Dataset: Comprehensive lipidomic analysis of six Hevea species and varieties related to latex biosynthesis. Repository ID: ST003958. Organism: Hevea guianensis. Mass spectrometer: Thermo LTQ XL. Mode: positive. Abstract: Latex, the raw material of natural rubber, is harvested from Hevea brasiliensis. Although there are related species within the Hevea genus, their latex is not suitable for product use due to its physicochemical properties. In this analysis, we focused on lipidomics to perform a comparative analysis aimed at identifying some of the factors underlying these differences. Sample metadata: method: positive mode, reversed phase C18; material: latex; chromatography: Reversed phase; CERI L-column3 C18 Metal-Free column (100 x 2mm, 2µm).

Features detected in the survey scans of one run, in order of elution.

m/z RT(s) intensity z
1365.4 1634 1.3e4 1
849.7 1634 9.1e3 -
967.8 1638 4.1e5 1
1012.9 1638 9.4e4 1
736.7 1638 6.9e4 1
765.7 1638 3.2e4 -
796.7 1638 3.1e4 1
989.8 1638 2.8e4 1
993.8 1638 2.6e4 1
717.6 1638 1.8e4 -
944.8 1638 1.7e4 -
523.5 1638 9.1e3 -
503.1 1638 8.1e3 -
925.8 1642 3.0e5 -
822.8 1642 2.1e4 1
947.8 1642 2.0e4 -
874.8 1646 1.2e5 1
1573.4 1646 2.9e4 1
848.8 1646 2.8e4 1
1563.5 1646 2.8e4 1
1562.5 1646 1.6e4 -
575.5 1646 1.3e4 -
309.2 1646 1.2e4 -
879.7 1646 1.0e4 -
900.8 1650 4.7e5 1
928.8 1650 2.2e5 1
397.4 1650 1.2e5 1
684.6 1650 7.9e4 1
705.6 1650 5.0e4 -
603.5 1650 4.5e4 1
905.8 1650 3.6e4 1
921.7 1650 3.1e4 1
1439.4 1650 2.1e4 1
537.5 1650 8.3e3 -
810.8 1654 3.1e4 1
1026.9 1654 1.8e4 1
836.8 1654 1.5e4 1
698.2 1654 9.1e3 -
349.2 1654 7.1e3 -
913.8 1658 3.7e5 1
719.6 1658 7.8e4 1
981.8 1658 7.1e4 1
935.8 1658 3.3e4 1
951.7 1658 2.3e4 -
862.8 1658 7.6e3 -
894.8 1662 3.7e5 1
958.8 1662 1.9e5 1
995.8 1662 3.7e4 1
940.8 1662 3.4e4 -
1513.5 1662 1.9e4 1
888.8 1662 9.5e3 -
927.8 1666 2.0e5 -
922.8 1666 2.0e5 1
683.6 1666 1.6e5 -
824.8 1666 4.2e4 1
972.9 1666 4.2e4 1
885.3 1666 7.7e3 -
949.8 1666 7.5e3 -
876.8 1670 6.3e4 1
850.8 1670 3.8e4 1
792.2 1670 2.3e4 -
905.8 1670 1.7e4 -
551.5 1670 1.7e4 -
577.5 1670 1.5e4 -
1586.5 1670 1.2e4 1
902.8 1674 2.4e5 1
1159.0 1674 2.4e4 -
907.8 1674 1.9e4 -
916.8 1674 9.9e3 1
934.8 1674 9.6e3 -
223.1 1674 9.1e3 -
838.8 1678 1.8e4 1
685.6 1678 1.6e4 -
808.2 1678 1.4e4 -
664.5 1678 8.3e3 -
867.8 1678 8.2e3 -
1161.0 1682 2.7e4 -
941.8 1682 2.7e4 -
595.2 1682 1.2e4 -
987.9 1682 9.8e3 -
864.8 1682 8.5e3 -
793.2 1682 7.1e3 -
1003.3 1686 2.8e4 -
922.8 1691 1.8e5 1
951.8 1691 6.8e4 -
955.8 1691 1.2e4 -
1032.9 1691 1.1e4 -
904.8 1695 7.8e4 1
700.6 1695 6.3e4 -
878.8 1695 5.7e4 1
932.9 1695 4.1e4 1
852.8 1695 4.0e4 1
792.2 1695 2.3e4 -
605.5 1695 1.3e4 -
579.5 1695 1.1e4 -
881.8 1695 7.9e3 -
429.1 1695 7.7e3 -
962.8 1699 3.6e4 1
715.2 1699 3.0e4 -
807.2 1699 2.5e4 -
414.3 1699 1.5e4 -
991.9 1699 1.4e4 -
990.9 1699 1.2e4 -
371.1 1699 1.2e4 -
1227.1 1703 3.3e4 1
1517.3 1703 3.2e4 1
1499.2 1703 9.7e3 1
1229.1 1707 5.2e4 1
1545.3 1707 1.6e4 1
950.8 1711 2.3e5 1
978.9 1711 9.6e4 1
976.8 1711 4.5e4 1
1004.9 1711 2.2e4 1
1004.3 1711 2.0e4 -
1259.6 1711 1.1e4 -
906.8 1715 3.8e4 1
880.8 1715 2.4e4 1
341.1 1715 8.0e3 -
281.1 1719 7.6e3 -
894.8 1723 8.1e3 1
1295.1 1727 4.2e4 1
1260.9 1727 1.2e4 -
1260.4 1727 1.0e4 -
1324.2 1727 8.2e3 -
1004.9 1731 2.0e5 1
1297.2 1731 7.2e4 1
979.9 1731 6.5e4 -
1325.2 1731 1.7e4 1
909.9 1731 1.0e4 -
1334.4 1731 9.8e3 1
1297.9 1731 9.4e3 1
936.9 1731 7.1e3 -
685.6 1735 1.0e4 -
791.2 1739 3.7e4 -
1471.9 1739 1.7e4 -
1018.9 1739 1.6e4 1
922.9 1739 8.0e3 -
1408.9 1743 2.1e4 -
1346.9 1743 1.4e4 1
663.5 1743 1.4e4 -
1507.9 1743 1.3e4 -
371.1 1743 1.2e4 -
1309.9 1743 1.1e4 -
1309.4 1743 9.7e3 1
1363.2 1747 3.0e4 -
1483.9 1747 2.6e4 -
1446.4 1747 2.3e4 -
1446.9 1747 2.0e4 -
1508.4 1747 1.7e4 -
1445.4 1747 1.5e4 -
1383.9 1747 1.4e4 -
1544.9 1747 1.0e4 -
1285.9 1747 8.2e3 -
1032.9 1751 1.4e5 1
1006.9 1751 8.9e4 1
1060.9 1751 5.2e4 1
1365.2 1751 4.6e4 1
1483.4 1751 2.1e4 1
1420.9 1751 2.0e4 -
1393.2 1751 1.6e4 -
1583.5 1751 1.6e4 -
1422.4 1751 1.4e4 -
936.9 1751 1.3e4 1
1546.4 1751 1.1e4 -
1385.4 1751 1.1e4 -
503.1 1751 1.1e4 -
1546.9 1751 7.5e3 -
1519.9 1755 2.1e4 1
1458.9 1755 1.9e4 1
1556.9 1755 1.8e4 1
1519.4 1755 1.4e4 1
1457.4 1755 8.8e3 -
975.3 1755 7.7e3 1
950.9 1755 7.4e3 -
951.9 1755 7.3e3 -
1594.5 1759 2.7e4 1
1496.4 1759 2.2e4 -
1594.0 1759 1.9e4 1
1494.9 1759 1.7e4 1
1458.4 1759 1.7e4 1
1080.3 1759 1.4e4 -
1556.4 1759 1.2e4 -
1360.4 1759 8.2e3 -
789.2 1759 8.0e3 -
1532.4 1763 2.0e4 1
1533.9 1763 1.9e4 -
977.7 1763 1.9e4 1
1011.5 1763 1.8e4 -
964.7 1763 1.5e4 1
991.8 1763 1.2e4 1
1531.4 1763 1.0e4 -
1034.9 1767 7.3e4 1
1431.3 1767 2.6e4 1
1570.4 1767 2.0e4 -
697.2 1767 1.8e4 -
716.2 1767 1.3e4 -
1568.4 1767 1.1e4 -
964.9 1767 9.7e3 1
883.3 1771 2.8e4 1
1063.0 1771 2.6e4 1
